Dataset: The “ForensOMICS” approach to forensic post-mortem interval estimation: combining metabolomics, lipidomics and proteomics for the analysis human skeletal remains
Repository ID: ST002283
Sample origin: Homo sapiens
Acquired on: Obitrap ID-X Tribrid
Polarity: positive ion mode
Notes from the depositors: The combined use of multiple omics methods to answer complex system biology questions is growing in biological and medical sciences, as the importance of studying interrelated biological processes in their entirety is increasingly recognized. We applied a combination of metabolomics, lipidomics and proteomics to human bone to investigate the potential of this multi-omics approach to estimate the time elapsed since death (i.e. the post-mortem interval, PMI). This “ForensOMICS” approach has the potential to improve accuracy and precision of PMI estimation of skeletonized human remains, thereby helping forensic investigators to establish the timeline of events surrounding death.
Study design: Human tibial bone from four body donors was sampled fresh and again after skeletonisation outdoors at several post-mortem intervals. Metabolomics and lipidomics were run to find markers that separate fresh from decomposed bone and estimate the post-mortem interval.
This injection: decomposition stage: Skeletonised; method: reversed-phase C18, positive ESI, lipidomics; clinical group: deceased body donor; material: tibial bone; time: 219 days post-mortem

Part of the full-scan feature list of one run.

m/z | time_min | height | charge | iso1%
558.4718 | 6.65 | 3.2e5 | - | -
710.5917 | 6.65 | 2.8e5 | 1 | 45
519.7107 | 6.65 | 2.4e5 | - | -
564.0710 | 6.65 | 2.2e5 | - | -
692.5583 | 6.65 | 1.7e5 | - | -
695.4797 | 6.65 | 1.7e5 | - | -
602.4726 | 6.65 | 1.6e5 | - | -
924.1377 | 6.66 | 4.3e5 | - | -
846.7018 | 6.66 | 3.2e5 | - | -
538.4457 | 6.66 | 3.0e5 | 1 | 43
525.0426 | 6.66 | 2.4e5 | - | -
762.0501 | 6.66 | 2.3e5 | - | -
448.8390 | 6.66 | 1.7e5 | - | -
674.6549 | 6.66 | 1.7e5 | - | -
492.8648 | 6.66 | 1.7e5 | - | -
543.3988 | 6.66 | 1.7e5 | - | -
664.5270 | 6.69 | 3.3e5 | - | -
578.7462 | 6.69 | 1.9e5 | - | -
661.5262 | 6.70 | 2.4e5 | - | -
506.3923 | 6.70 | 2.4e5 | - | -
779.0473 | 6.70 | 2.3e5 | - | -
504.3672 | 6.70 | 2.3e5 | - | -
967.6609 | 6.70 | 1.9e5 | - | -
572.4313 | 6.71 | 7.9e5 | - | -
822.0706 | 6.71 | 6.9e5 | 1 | 23
519.0420 | 6.71 | 6.7e5 | 3 | 83
876.6601 | 6.71 | 6.6e5 | - | -
510.4360 | 6.71 | 6.6e5 | - | -
554.0584 | 6.71 | 5.9e5 | - | -
578.4126 | 6.71 | 5.7e5 | - | -
771.0504 | 6.71 | 5.2e5 | - | -
778.5460 | 6.71 | 5.1e5 | - | -
539.3834 | 6.71 | 4.9e5 | - | -
658.4738 | 6.71 | 4.3e5 | - | -
716.5518 | 6.71 | 4.3e5 | - | -
637.1138 | 6.71 | 4.1e5 | - | -
385.3467 | 6.71 | 3.9e5 | - | -
541.4141 | 6.71 | 3.9e5 | - | -
523.4139 | 6.71 | 3.7e5 | - | -
631.6126 | 6.71 | 3.2e5 | - | -
746.5250 | 6.71 | 3.2e5 | - | -
524.4156 | 6.71 | 3.1e5 | - | -
656.5300 | 6.71 | 3.1e5 | - | -
422.3480 | 6.71 | 3.1e5 | - | -
467.4134 | 6.71 | 3.0e5 | - | -
642.4435 | 6.71 | 2.8e5 | - | -
642.4788 | 6.71 | 2.8e5 | - | -
568.4776 | 6.71 | 2.7e5 | - | -
700.5573 | 6.71 | 2.7e5 | 1 | 58
608.0975 | 6.71 | 2.5e5 | - | -
685.5643 | 6.71 | 2.4e5 | - | -
673.9978 | 6.71 | 2.3e5 | 2 | 102
514.3756 | 6.71 | 2.3e5 | - | -
994.7500 | 6.71 | 2.2e5 | - | -
745.5860 | 6.71 | 2.1e5 | - | -
583.7439 | 6.71 | 2.1e5 | - | -
888.6115 | 6.71 | 2.0e5 | - | -
682.5801 | 6.71 | 1.8e5 | - | -
678.4950 | 6.71 | 1.8e5 | - | -
612.4670 | 6.71 | 1.8e5 | - | -
533.3876 | 6.71 | 1.8e5 | - | -
752.5160 | 6.71 | 1.7e5 | - | -
636.4452 | 6.72 | 4.5e5 | - | -
837.0878 | 6.72 | 2.8e5 | - | -
531.3862 | 6.72 | 2.8e5 | - | -
619.4381 | 6.72 | 2.3e5 | - | -
680.8056 | 6.72 | 2.1e5 | 3 | 113
552.4823 | 6.72 | 2.0e5 | - | -
365.3458 | 6.72 | 1.8e5 | - | -
784.5835 | 6.73 | 5.3e5 | 1 | 56
681.5778 | 6.73 | 2.0e5 | - | -
582.5926 | 6.74 | 3.5e5 | - | -
392.3738 | 6.74 | 3.0e5 | - | -
460.3912 | 6.74 | 2.8e5 | - | -
568.4402 | 6.74 | 2.7e5 | - | -
630.4750 | 6.74 | 2.1e5 | - | -
666.5856 | 6.74 | 1.8e5 | - | -
537.5348 | 6.75 | 5.5e5 | 1 | 40
533.4727 | 6.75 | 2.2e5 | - | -
736.6080 | 6.77 | 5.0e5 | 1 | 50
887.6080 | 6.77 | 3.3e5 | - | -
748.5692 | 6.77 | 2.4e5 | - | -
550.9196 | 6.77 | 2.1e5 | - | -
532.4695 | 6.78 | 5.8e5 | - | -
730.5331 | 6.78 | 2.4e5 | 1 | 52
695.5096 | 6.78 | 1.7e5 | 2 | 99
945.6498 | 6.79 | 3.3e5 | - | -
906.6967 | 6.79 | 1.6e5 | - | -
416.3649 | 6.81 | 1.9e5 | - | -
700.5692 | 6.82 | 4.9e5 | - | -
607.3902 | 6.82 | 4.2e5 | - | -
540.4988 | 6.82 | 3.9e5 | - | -
534.4870 | 6.82 | 3.7e5 | - | -
575.4121 | 6.82 | 3.2e5 | - | -
512.5022 | 6.82 | 3.0e5 | - | -
608.3929 | 6.82 | 3.0e5 | - | -
624.4168 | 6.82 | 2.7e5 | - | -
578.5107 | 6.82 | 2.7e5 | - | -
683.4996 | 6.82 | 2.3e5 | - | -
580.9299 | 6.82 | 2.0e5 | - | -
498.3994 | 6.82 | 1.9e5 | - | -
695.1463 | 6.82 | 1.9e5 | - | -
651.4830 | 6.82 | 1.9e5 | - | -
522.4876 | 6.82 | 1.8e5 | - | -
441.3291 | 6.82 | 1.8e5 | - | -
641.5906 | 6.82 | 1.7e5 | - | -
780.5831 | 6.82 | 1.7e5 | - | -
902.1253 | 6.85 | 5.8e5 | - | -
815.0761 | 6.85 | 4.1e5 | - | -
584.5605 | 6.85 | 4.0e5 | - | -
572.5239 | 6.85 | 4.0e5 | 1 | 38
640.5870 | 6.85 | 3.4e5 | - | -
678.5053 | 6.85 | 3.3e5 | 1 | 42
915.5993 | 6.85 | 3.0e5 | - | -
910.1236 | 6.85 | 3.0e5 | - | -
686.5040 | 6.85 | 2.9e5 | - | -
539.5022 | 6.85 | 2.4e5 | - | -
1126.8275 | 6.85 | 2.4e5 | - | -
602.4727 | 6.85 | 2.2e5 | - | -
805.5717 | 6.85 | 1.9e5 | - | -
1052.7648 | 6.86 | 5.3e5 | - | -
518.4925 | 6.86 | 4.9e5 | - | -
558.4850 | 6.86 | 4.1e5 | - | -
575.4559 | 6.86 | 4.1e5 | 1 | 38
622.4396 | 6.86 | 3.5e5 | - | -
673.4935 | 6.86 | 3.2e5 | - | -
946.1515 | 6.86 | 2.5e5 | - | -
504.7012 | 6.86 | 2.3e5 | - | -
487.3605 | 6.86 | 2.2e5 | - | -
1082.8022 | 6.86 | 2.1e5 | - | -
821.6045 | 6.86 | 1.7e5 | - | -
520.3322 | 6.86 | 1.7e5 | - | -
608.6081 | 6.87 | 4.9e5 | 1 | 43
563.5499 | 6.89 | 7.9e5 | 1 | 36
598.4185 | 6.89 | 3.6e5 | - | -
448.8389 | 6.89 | 2.5e5 | - | -
589.6022 | 6.91 | 3.3e5 | - | -
441.3292 | 6.91 | 2.2e5 | - | -
648.4957 | 6.93 | 2.0e5 | - | -
591.4874 | 6.95 | 4.0e5 | 1 | 56
728.6541 | 6.96 | 7.3e5 | 1 | 53
607.4564 | 6.96 | 1.8e5 | - | -
651.5665 | 6.97 | 6.0e5 | 1 | 41
524.7081 | 6.97 | 3.4e5 | - | -
539.7177 | 6.97 | 3.0e5 | - | -
783.5671 | 6.97 | 1.9e5 | - | -
639.4736 | 6.97 | 1.8e5 | - | -
739.5357 | 6.97 | 1.7e5 | - | -
619.4382 | 7.00 | 2.0e5 | - | -
651.4839 | 7.00 | 1.7e5 | - | -
683.4997 | 7.02 | 1.8e5 | - | -
788.6100 | 7.03 | 5.1e5 | - | -
678.5058 | 7.03 | 4.8e5 | 1 | 44
583.7435 | 7.03 | 2.8e5 | - | -
641.7770 | 7.03 | 2.5e5 | - | -
504.3669 | 7.03 | 2.4e5 | - | -
738.6122 | 7.03 | 2.0e5 | - | -
805.5712 | 7.03 | 1.7e5 | - | -
378.3306 | 7.03 | 1.7e5 | - | -
586.4506 | 7.03 | 1.7e5 | - | -
629.9718 | 7.03 | 1.7e5 | - | -
568.4003 | 7.04 | 5.0e5 | - | -
661.4873 | 7.05 | 1.7e5 | - | -
381.3267 | 7.05 | 6.8e5 | 1 | 37
737.6111 | 7.05 | 6.5e5 | - | -
519.3765 | 7.05 | 6.5e5 | - | -
695.5923 | 7.05 | 5.4e5 | 1 | 43
684.5610 | 7.05 | 5.3e5 | - | -
563.7367 | 7.05 | 5.1e5 | - | -
866.0966 | 7.05 | 5.1e5 | - | -
566.5499 | 7.05 | 4.7e5 | 1 | 34
793.0631 | 7.05 | 4.7e5 | - | -
804.6055 | 7.05 | 3.7e5 | - | -
650.5112 | 7.05 | 3.6e5 | 1 | 61
877.6632 | 7.05 | 3.3e5 | - | -
598.4880 | 7.05 | 3.2e5 | - | -
395.3565 | 7.05 | 3.0e5 | - | -
608.5241 | 7.05 | 2.7e5 | - | -
967.6606 | 7.05 | 2.6e5 | - | -
1038.7757 | 7.05 | 2.4e5 | - | -
924.6406 | 7.05 | 2.4e5 | - | -
994.7494 | 7.05 | 2.3e5 | - | -
492.4539 | 7.05 | 2.2e5 | - | -
656.4534 | 7.05 | 2.2e5 | - | -
615.6176 | 7.05 | 2.1e5 | - | -
664.6042 | 7.05 | 2.0e5 | - | -
881.1150 | 7.05 | 1.9e5 | - | -
793.5646 | 7.05 | 1.7e5 | - | -
665.4638 | 7.06 | 1.7e5 | - | -
779.6497 | 7.08 | 5.4e5 | - | -
692.5114 | 7.08 | 4.3e5 | 1 | 32
824.7069 | 7.08 | 3.6e5 | 1 | 61
642.5142 | 7.08 | 2.1e5 | - | -
578.7467 | 7.08 | 2.0e5 | - | -
729.5534 | 7.08 | 1.8e5 | - | -
634.6239 | 7.09 | 5.3e5 | 1 | 58
548.5032 | 7.09 | 5.3e5 | - | -
540.5497 | 7.09 | 3.5e5 | - | -
682.5761 | 7.09 | 3.1e5 | 1 | 57
566.5137 | 7.11 | 4.1e5 | 1 | 56
676.5617 | 7.11 | 4.1e5 | - | -
664.4598 | 7.11 | 3.8e5 | - | -
780.6528 | 7.11 | 2.7e5 | - | -
772.6581 | 7.11 | 2.3e5 | - | -
619.5078 | 7.11 | 2.2e5 | - | -
780.5739 | 7.11 | 2.0e5 | 1 | 74
506.4930 | 7.11 | 1.8e5 | - | -
801.6341 | 7.11 | 1.8e5 | - | -
512.5033 | 7.12 | 7.2e5 | 1 | 46
568.5289 | 7.12 | 3.9e5 | 1 | 52
503.5298 | 7.12 | 2.4e5 | - | -
434.3967 | 7.12 | 2.3e5 | - | -
549.5064 | 7.12 | 1.8e5 | - | -
644.6177 | 7.13 | 3.9e5 | 1 | 43
469.4975 | 7.13 | 3.3e5 | - | -
590.5112 | 7.13 | 2.2e5 | - | -
1081.7991 | 7.14 | 8.1e5 | 1 | 31
832.6338 | 7.14 | 7.5e5 | - | -
806.5886 | 7.14 | 7.0e5 | 1 | 36
905.6940 | 7.14 | 7.0e5 | - | -
876.6598 | 7.14 | 6.8e5 | - | -
1096.7909 | 7.14 | 6.7e5 | 1 | 60
818.2781 | 7.14 | 6.7e5 | 1 | 81
788.5865 | 7.14 | 6.4e5 | - | -
613.5429 | 7.14 | 6.4e5 | 1 | 51
689.5587 | 7.14 | 5.9e5 | 1 | 37
870.6048 | 7.14 | 5.7e5 | 1 | 71
1184.8434 | 7.14 | 5.7e5 | - | -
1140.8175 | 7.14 | 5.6e5 | - | -
706.5266 | 7.14 | 5.6e5 | 1 | 33
1053.7687 | 7.14 | 4.4e5 | - | -
588.4971 | 7.14 | 3.9e5 | - | -
1009.7422 | 7.14 | 3.7e5 | - | -
921.6896 | 7.14 | 3.6e5 | - | -
968.1641 | 7.14 | 3.5e5 | - | -
534.4855 | 7.14 | 3.4e5 | - | -
936.6609 | 7.14 | 3.3e5 | 1 | 84
578.5117 | 7.14 | 3.0e5 | - | -
866.5974 | 7.14 | 3.0e5 | - | -
804.5659 | 7.14 | 2.9e5 | - | -
747.5996 | 7.14 | 2.8e5 | - | -
562.5185 | 7.14 | 2.7e5 | 1 | 49
846.3085 | 7.14 | 2.6e5 | - | -
701.5580 | 7.14 | 2.5e5 | - | -
932.1356 | 7.14 | 2.5e5 | - | -
805.5707 | 7.14 | 2.5e5 | - | -
950.7242 | 7.14 | 2.4e5 | - | -
966.6937 | 7.14 | 2.4e5 | - | -
1180.9004 | 7.14 | 2.4e5 | - | -
635.5215 | 7.14 | 2.1e5 | - | -
525.0422 | 7.14 | 2.0e5 | - | -
686.5394 | 7.14 | 1.9e5 | - | -
420.3190 | 7.14 | 1.8e5 | - | -
584.4992 | 7.14 | 1.7e5 | - | -
726.5480 | 7.17 | 6.0e5 | - | -
972.7846 | 7.17 | 4.1e5 | 1 | 85
853.5782 | 7.17 | 2.4e5 | - | -
564.5337 | 7.17 | 2.0e5 | - | -
585.4311 | 7.18 | 6.7e5 | 1 | 48
369.3518 | 7.18 | 5.8e5 | - | -
727.5482 | 7.18 | 4.6e5 | 1 | 29
704.4725 | 7.18 | 3.7e5 | - | -
698.5128 | 7.18 | 2.8e5 | - | -
610.5756 | 7.18 | 1.6e5 | - | -
989.6760 | 7.18 | 1.6e5 | - | -
639.5656 | 7.20 | 2.0e5 | - | -
849.5963 | 7.20 | 1.8e5 | - | -
615.5814 | 7.22 | 8.0e5 | 1 | 44
660.6394 | 7.22 | 4.7e5 | 1 | 36
569.4533 | 7.22 | 2.0e5 | - | -
643.5278 | 7.24 | 3.3e5 | - | -
651.4839 | 7.26 | 1.8e5 | - | -
739.5356 | 7.26 | 1.7e5 | - | -
834.2181 | 7.28 | 7.0e5 | 1 | 79
687.5427 | 7.28 | 5.0e5 | - | -
815.0761 | 7.28 | 4.0e5 | - | -
597.7500 | 7.28 | 3.7e5 | - | -
539.7176 | 7.28 | 2.2e5 | - | -
570.5446 | 7.28 | 7.7e5 | - | -
550.4186 | 7.28 | 6.9e5 | - | -
554.4616 | 7.28 | 5.8e5 | - | -
519.0421 | 7.28 | 5.6e5 | - | -
568.7339 | 7.28 | 5.2e5 | 3 | 68
528.4059 | 7.28 | 5.2e5 | - | -
616.9584 | 7.28 | 4.8e5 | - | -
923.6368 | 7.28 | 4.6e5 | - | -
666.4655 | 7.28 | 4.5e5 | - | -
593.5497 | 7.28 | 4.2e5 | - | -
510.0328 | 7.28 | 4.0e5 | 3 | 66
834.7026 | 7.28 | 3.7e5 | 1 | 57
862.2487 | 7.28 | 3.6e5 | 1 | 82
945.6500 | 7.28 | 3.4e5 | - | -
719.6048 | 7.28 | 3.2e5 | - | -
484.3806 | 7.28 | 2.9e5 | - | -
806.6706 | 7.28 | 2.9e5 | - | -
514.3752 | 7.28 | 2.7e5 | - | -
504.7019 | 7.28 | 2.6e5 | - | -
453.3615 | 7.28 | 2.5e5 | - | -
583.7438 | 7.28 | 2.5e5 | - | -
651.7893 | 7.28 | 2.5e5 | - | -
1170.8550 | 7.28 | 2.4e5 | - | -
745.5878 | 7.28 | 2.4e5 | - | -
470.8521 | 7.28 | 2.2e5 | - | -
381.3406 | 7.28 | 2.2e5 | - | -
685.5640 | 7.28 | 2.1e5 | - | -
783.5632 | 7.28 | 2.1e5 | - | -
644.5287 | 7.28 | 2.1e5 | - | -
1136.8741 | 7.28 | 2.0e5 | - | -
932.1358 | 7.28 | 1.9e5 | - | -
793.5638 | 7.28 | 1.8e5 | - | -
558.4471 | 7.28 | 1.7e5 | - | -
450.3787 | 7.28 | 1.7e5 | - | -
592.5277 | 7.29 | 1.7e5 | - | -
627.1011 | 7.30 | 2.7e5 | 3 | 125
875.5600 | 7.30 | 2.3e5 | - | -
494.5293 | 7.31 | 3.3e5 | - | -
642.1112 | 7.31 | 2.6e5 | - | -
464.3733 | 7.32 | 6.2e5 | - | -
636.7795 | 7.32 | 4.2e5 | - | -
483.8781 | 7.32 | 3.9e5 | - | -
853.5782 | 7.32 | 3.8e5 | 1 | 50
576.4952 | 7.32 | 3.5e5 | - | -
480.4255 | 7.32 | 3.3e5 | - | -
600.5191 | 7.32 | 3.0e5 | - | -
626.4757 | 7.32 | 2.3e5 | - | -
778.5812 | 7.32 | 1.7e5 | - | -
654.5296 | 7.33 | 4.3e5 | - | -
422.3479 | 7.33 | 3.9e5 | - | -
585.4403 | 7.33 | 3.7e5 | - | -
646.9697 | 7.33 | 2.9e5 | - | -
634.5553 | 7.33 | 2.2e5 | - | -
409.3718 | 7.33 | 2.2e5 | - | -
514.3912 | 7.33 | 2.0e5 | - | -
580.9303 | 7.33 | 1.9e5 | - | -
578.7462 | 7.33 | 1.9e5 | - | -
448.8391 | 7.33 | 1.9e5 | - | -
492.4544 | 7.33 | 1.8e5 | - | -
750.6233 | 7.34 | 6.7e5 | 1 | 56
756.5974 | 7.34 | 6.0e5 | 1 | 53
924.6558 | 7.34 | 4.1e5 | 1 | 50
692.5212 | 7.34 | 4.0e5 | - | -
512.5033 | 7.34 | 2.8e5 | - | -
808.6862 | 7.34 | 2.2e5 | - | -
504.3675 | 7.34 | 1.9e5 | - | -
677.5585 | 7.34 | 1.9e5 | - | -
604.4928 | 7.34 | 1.7e5 | - | -
735.0217 | 7.35 | 3.2e5 | - | -
608.0975 | 7.35 | 2.3e5 | - | -
564.0713 | 7.35 | 2.2e5 | - | -
511.4008 | 7.35 | 1.8e5 | - | -
378.3306 | 7.35 | 1.6e5 | - | -
655.5332 | 7.36 | 2.3e5 | - | -
525.0427 | 7.36 | 1.9e5 | - | -
522.5969 | 7.38 | 6.2e5 | 1 | 31
612.5187 | 7.38 | 5.3e5 | 1 | 46
735.5719 | 7.38 | 4.3e5 | - | -
734.4890 | 7.38 | 3.6e5 | - | -
514.4228 | 7.38 | 2.5e5 | - | -
564.4769 | 7.38 | 2.0e5 | - | -
804.6903 | 7.38 | 1.8e5 | - | -
794.5916 | 7.38 | 1.7e5 | - | -
518.4929 | 7.39 | 6.4e5 | 1 | 45
815.6622 | 7.39 | 4.9e5 | - | -
759.6332 | 7.39 | 2.4e5 | - | -
647.4590 | 7.39 | 2.3e5 | 1 | 51
798.5998 | 7.39 | 2.0e5 | - | -
492.8650 | 7.40 | 1.9e5 | - | -
538.5190 | 7.41 | 7.8e5 | 1 | 34
592.7534 | 7.41 | 7.8e5 | - | -
1037.7730 | 7.41 | 6.2e5 | - | -
920.6861 | 7.41 | 5.7e5 | - | -
993.7472 | 7.41 | 5.7e5 | - | -
728.5875 | 7.41 | 5.4e5 | - | -
964.7123 | 7.41 | 5.2e5 | - | -
865.5946 | 7.41 | 4.9e5 | - | -
744.5844 | 7.41 | 4.8e5 | - | -
1052.7648 | 7.41 | 4.4e5 | - | -
924.1383 | 7.41 | 4.4e5 | - | -
554.0588 | 7.41 | 4.4e5 | - | -
782.5661 | 7.41 | 4.3e5 | 1 | 47
640.5350 | 7.41 | 4.1e5 | - | -
436.3994 | 7.41 | 3.2e5 | - | -
864.6236 | 7.41 | 2.9e5 | - | -
888.1096 | 7.41 | 2.9e5 | 2 | 58
673.5281 | 7.41 | 2.8e5 | - | -
511.4396 | 7.41 | 2.7e5 | - | -
396.4202 | 7.41 | 2.7e5 | - | -
487.3606 | 7.41 | 2.6e5 | - | -
908.6496 | 7.41 | 2.5e5 | - | -
508.4565 | 7.41 | 2.4e5 | - | -
695.5100 | 7.41 | 2.4e5 | - | -
931.6343 | 7.41 | 2.2e5 | - | -
779.0475 | 7.41 | 2.2e5 | - | -
735.4930 | 7.41 | 2.1e5 | - | -
443.3355 | 7.41 | 2.1e5 | - | -
739.5362 | 7.41 | 2.1e5 | - | -
906.6977 | 7.41 | 2.1e5 | - | -
558.4856 | 7.41 | 2.1e5 | - | -
577.4145 | 7.41 | 1.8e5 | - | -
967.6612 | 7.41 | 1.7e5 | - | -
